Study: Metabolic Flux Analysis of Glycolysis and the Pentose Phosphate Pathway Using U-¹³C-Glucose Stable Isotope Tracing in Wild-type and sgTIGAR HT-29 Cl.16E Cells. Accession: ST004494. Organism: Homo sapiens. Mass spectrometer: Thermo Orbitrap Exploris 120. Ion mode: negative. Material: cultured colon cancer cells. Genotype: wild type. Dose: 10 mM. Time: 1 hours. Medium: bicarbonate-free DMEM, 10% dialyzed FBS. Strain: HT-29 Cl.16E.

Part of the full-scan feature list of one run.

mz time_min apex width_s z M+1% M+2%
132.8679 0.03 3.8e5 3 - - -
85.9996 0.05 2.4e5 8 - - -
162.8391 0.06 4.6e5 10 - - -
234.9759 0.06 2.6e5 9 1 8 -
232.9754 0.07 9.1e5 11 - - -
187.8610 0.07 4.8e5 5 - - -
143.9914 0.07 3.6e5 1 - - -
143.8652 0.07 2.6e5 8 - - -
160.8420 0.07 4.7e5 5 - - -
73.0295 0.07 3.4e5 2 1 5 -
189.8580 0.07 3.3e5 9 - - -
141.8681 0.07 3.5e5 9 - - -
168.9894 0.09 7.0e5 3 - - -
73.0295 0.10 2.9e5 2 - - -
134.0472 0.12 2.0e5 3 - - -
168.9894 0.14 6.4e5 4 - - -
134.0472 0.14 2.0e5 1 - - -
160.8420 0.14 3.8e5 2 - - -
143.9915 0.15 4.0e5 9 - - -
160.8421 0.16 3.0e5 3 - - -
141.0170 0.17 2.0e6 4 - - -
160.8420 0.21 2.7e5 11 - - -
168.9894 0.21 6.3e5 1 - - -
112.0517 0.23 3.7e5 11 - - -
168.9894 0.24 6.6e5 1 - - -
134.0473 0.24 2.0e5 8 - - -
162.8391 0.25 2.0e5 4 - - -
168.9894 0.27 6.4e5 5 - - -
119.9470 0.31 4.6e5 4 - - -
143.9914 0.31 3.7e5 3 - - -
168.9893 0.32 6.2e5 2 - - -
119.9470 0.34 4.2e5 3 - - -
407.2955 0.34 2.0e5 2 1 34 -
409.3112 0.34 7.3e5 2 1 26 -
607.0700 0.34 5.4e5 2 1 32 84
242.1762 0.34 4.2e5 2 - - -
822.9327 0.34 4.1e5 2 1 17 -
555.2856 0.34 4.0e5 2 1 40 -
625.0616 0.34 3.7e5 2 1 36 -
443.2475 0.34 3.7e5 2 1 32 -
243.8993 0.34 2.0e5 2 - - -
447.1198 0.34 1.9e5 2 - - -
489.2775 0.35 8.0e5 2 1 35 -
656.9472 0.35 7.5e5 2 1 17 -
449.1355 0.35 6.1e5 2 1 32 -
543.2965 0.35 4.2e5 2 1 36 -
165.0409 0.35 3.9e5 2 - - -
623.0648 0.35 3.2e5 2 1 43 -
162.8391 0.35 2.7e5 6 - - -
434.2661 0.35 1.2e6 2 1 28 -
848.5349 0.35 1.1e6 1 1 55 17
205.1598 0.35 9.2e5 2 - - -
321.2070 0.35 9.2e5 3 1 25 -
507.2881 0.35 5.6e5 3 - - -
860.5345 0.35 4.9e5 1 1 77 -
91.0221 0.35 4.9e5 2 - - -
437.2406 0.35 3.8e5 2 1 30 -
143.9915 0.35 3.8e5 1 - - -
85.9996 0.35 3.7e5 5 - - -
410.2215 0.35 3.5e5 2 - - -
417.3222 0.35 3.5e5 1 - - -
293.1751 0.35 2.8e5 2 - - -
402.1348 0.35 2.8e5 1 1 30 -
389.2907 0.35 2.7e5 2 - - -
547.3073 0.35 2.6e5 1 - - -
862.4451 0.35 2.6e5 1 1 53 -
297.0471 0.35 2.6e5 3 - - -
375.2421 0.35 2.2e5 2 - - -
412.2186 0.35 2.0e5 1 - - -
116.9725 0.35 1.9e5 6 - - -
404.1503 0.35 1.7e6 2 1 23 -
250.1449 0.35 1.3e6 2 1 23 -
116.9286 0.35 9.5e5 4 - - -
233.1547 0.35 8.5e5 2 - - -
301.1661 0.35 7.9e5 2 - - -
337.3113 0.35 6.0e5 2 - - -
73.0295 0.35 5.0e5 38 - - -
126.9050 0.35 3.7e5 1 - - -
359.1651 0.35 3.7e5 3 - - -
88.0404 0.35 3.5e5 6 - - -
550.2819 0.35 3.3e5 2 1 35 -
911.3462 0.35 3.0e5 2 - - -
865.5021 0.35 2.7e5 2 - - -
558.2601 0.35 2.6e5 2 - - -
913.3435 0.35 2.0e5 1 - - -
390.2397 0.35 2.0e5 1 - - -
479.2837 0.36 1.4e6 2 1 40 -
899.3464 0.36 1.2e6 2 1 48 63
819.5181 0.36 9.6e5 3 - - -
773.5336 0.36 6.0e5 3 - - -
791.4866 0.36 5.0e5 2 - - -
425.0565 0.36 4.5e5 3 - - -
418.9735 0.36 3.9e5 2 - - -
427.0533 0.36 3.6e5 2 - - -
447.2704 0.36 3.5e5 2 - - -
420.1453 0.36 2.5e5 3 - - -
219.1754 0.36 2.4e5 2 - - -
821.5287 0.36 2.0e5 1 - - -
373.0452 0.36 1.9e5 2 - - -
658.5165 0.36 9.3e5 2 1 43 -
309.2800 0.36 8.5e5 3 - - -
765.2633 0.36 8.0e5 2 1 77 109
368.2418 0.36 7.7e5 2 - - -
407.1874 0.36 5.9e5 3 - - -
410.1620 0.36 5.8e5 1 - - -
112.0517 0.36 4.8e5 51 - - -
424.1775 0.36 4.6e5 1 - - -
656.5007 0.36 4.5e5 2 - - -
381.2408 0.36 4.4e5 3 - - -
421.2030 0.36 3.9e5 2 - - -
307.2643 0.36 3.9e5 3 - - -
353.2156 0.36 2.9e5 2 - - -
468.9704 0.36 2.8e5 2 - - -
338.3147 0.36 2.7e5 1 - - -
101.0608 0.36 2.6e5 4 - - -
120.0316 0.36 2.4e5 37 - - -
312.2990 0.36 2.3e5 1 - - -
446.9716 0.36 1.9e5 1 - - -
293.1796 0.37 1.6e6 2 - - -
492.0459 0.37 1.3e6 2 - - -
745.5027 0.37 8.0e5 3 - - -
224.0280 0.37 5.7e5 8 - - -
487.0515 0.37 5.4e5 2 - - -
134.8947 0.37 4.7e5 3 - - -
753.2965 0.37 3.8e5 2 - - -
409.2360 0.37 3.3e5 2 - - -
463.0186 0.37 3.1e5 1 - - -
285.0535 0.37 2.9e5 2 - - -
751.2477 0.37 1.9e6 2 1 42 67
630.4849 0.37 1.2e6 2 1 42 -
289.0871 0.37 1.1e6 2 - - -
211.1339 0.37 1.0e6 2 - - -
490.9616 0.37 1.0e6 2 - - -
239.0597 0.37 1.0e6 7 - - -
306.2519 0.37 9.1e5 2 - - -
112.9856 0.37 8.6e5 4 - - -
713.3209 0.37 8.1e5 2 1 45 -
330.2520 0.37 6.8e5 2 - - -
298.0720 0.37 6.2e5 3 - - -
731.2934 0.37 6.1e5 2 - - -
820.5215 0.37 5.8e5 3 - - -
341.2697 0.37 5.3e5 3 - - -
368.9765 0.37 4.7e5 2 - - -
277.1809 0.37 3.8e5 6 - - -
467.3027 0.37 3.7e5 2 - - -
366.2262 0.37 3.6e5 1 - - -
318.9798 0.37 3.5e5 2 - - -
890.5919 0.37 3.5e5 5 - - -
310.2833 0.37 3.3e5 2 - - -
78.8146 0.37 3.3e5 2 - - -
727.2806 0.37 3.3e5 1 - - -
587.5023 0.37 3.1e5 1 - - -
121.2702 0.37 2.7e5 2 - - -
79.0365 0.37 2.7e5 2 - - -
70.8164 0.37 2.2e5 3 - - -
363.2516 0.38 1.9e6 3 1 27 -
737.2321 0.38 1.6e6 2 1 32 54
685.2900 0.38 1.1e6 2 1 42 -
838.5606 0.38 9.1e5 4 - - -
157.0240 0.38 7.7e5 1 - - -
340.2104 0.38 7.4e5 4 - - -
75.7000 0.38 6.8e5 2 - - -
561.4865 0.38 6.5e5 2 - - -
729.2966 0.38 6.0e5 2 - - -
171.1027 0.38 6.0e5 4 - - -
353.2003 0.38 5.0e5 2 - - -
225.0252 0.38 4.3e5 5 - - -
187.0976 0.38 4.3e5 2 - - -
705.2965 0.38 3.9e5 2 - - -
223.1341 0.38 3.7e5 2 - - -
669.4371 0.38 3.6e5 2 - - -
383.2204 0.38 3.4e5 2 - - -
711.3060 0.38 3.1e5 2 - - -
395.2438 0.38 2.5e5 3 - - -
351.2516 0.38 2.3e5 4 - - -
225.1496 0.38 2.2e5 2 - - -
866.5915 0.38 8.0e5 4 - - -
309.1743 0.38 7.1e5 3 - - -
472.0563 0.38 5.7e5 2 - - -
819.5517 0.38 5.3e5 5 - - -
830.6285 0.38 5.0e5 2 - - -
154.9906 0.38 4.8e5 2 - - -
850.5958 0.38 4.8e5 4 - - -
801.5777 0.38 4.8e5 2 - - -
800.5634 0.38 4.6e5 4 - - -
396.1462 0.38 4.4e5 1 - - -
824.5803 0.38 3.5e5 2 - - -
385.2361 0.38 3.5e5 2 - - -
926.6103 0.38 2.4e5 1 - - -
320.2208 0.38 2.2e5 2 - - -
347.2035 0.39 1.2e6 2 1 22 -
91.0301 0.39 1.1e6 1 - - -
533.4551 0.39 8.8e5 3 1 54 -
200.0120 0.39 8.8e5 1 - - -
277.2173 0.39 8.0e5 3 - - -
353.2098 0.39 7.1e5 3 - - -
804.6120 0.39 6.9e5 5 1 58 -
166.0509 0.39 6.6e5 1 - - -
559.4708 0.39 6.3e5 2 - - -
865.5787 0.39 5.7e5 3 - - -
